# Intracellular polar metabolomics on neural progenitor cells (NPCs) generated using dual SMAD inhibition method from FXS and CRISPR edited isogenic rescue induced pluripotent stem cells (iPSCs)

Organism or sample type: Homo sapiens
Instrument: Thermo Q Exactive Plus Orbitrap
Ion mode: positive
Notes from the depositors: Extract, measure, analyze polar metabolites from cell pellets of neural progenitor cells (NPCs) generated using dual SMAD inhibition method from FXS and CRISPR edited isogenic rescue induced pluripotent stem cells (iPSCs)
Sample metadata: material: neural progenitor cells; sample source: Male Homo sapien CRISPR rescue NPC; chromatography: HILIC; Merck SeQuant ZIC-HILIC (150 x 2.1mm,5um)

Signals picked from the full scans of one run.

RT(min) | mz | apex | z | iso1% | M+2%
5.74 | 726.287 | 5.1e5 | 2 | 72 | -
5.74 | 356.184 | 2.6e5 | - | - | -
5.74 | 317.083 | 1.6e5 | - | - | -
5.76 | 104.053 | 7.6e5 | - | - | -
5.76 | 297.159 | 5.7e5 | - | - | -
5.76 | 607.238 | 4.7e5 | 2 | 92 | -
5.76 | 157.133 | 4.1e5 | - | - | -
5.76 | 130.123 | 1.9e5 | - | - | -
5.76 | 343.219 | 1.8e5 | - | - | -
5.78 | 388.156 | 7.2e5 | - | - | -
5.78 | 739.282 | 6.1e5 | - | - | -
5.78 | 443.195 | 4.0e5 | - | - | -
5.78 | 533.124 | 3.2e5 | - | - | -
5.81 | 382.211 | 2.5e5 | - | - | -
5.81 | 535.120 | 1.9e5 | - | - | -
5.81 | 299.174 | 1.8e5 | - | - | -
5.81 | 453.209 | 1.2e5 | - | - | -
5.81 | 87.027 | 1.2e5 | - | - | -
5.81 | 200.184 | 1.1e5 | - | - | -
5.83 | 129.102 | 7.2e5 | - | - | -
5.83 | 248.149 | 5.6e5 | - | - | -
5.83 | 710.273 | 2.3e5 | - | - | -
5.83 | 134.118 | 1.4e5 | - | - | -
5.83 | 170.096 | 9.3e4 | - | - | -
5.83 | 118.074 | 8.4e4 | - | - | -
5.83 | 150.103 | 8.2e4 | - | - | -
5.85 | 126.103 | 5.8e5 | - | - | -
5.85 | 164.092 | 2.3e5 | - | - | -
5.85 | 172.060 | 1.7e5 | - | - | -
5.85 | 369.216 | 1.6e5 | - | - | -
5.85 | 255.101 | 1.5e5 | - | - | -
5.85 | 534.123 | 1.5e5 | - | - | -
5.85 | 374.160 | 1.3e5 | - | - | -
5.85 | 318.079 | 1.0e5 | - | - | -
5.85 | 381.079 | 9.4e4 | - | - | -
5.85 | 168.149 | 8.6e4 | - | - | -
5.85 | 761.588 | 7.3e4 | - | - | -
5.88 | 189.087 | 6.6e5 | - | - | -
5.88 | 315.017 | 2.6e5 | - | - | -
5.88 | 472.176 | 2.6e5 | - | - | -
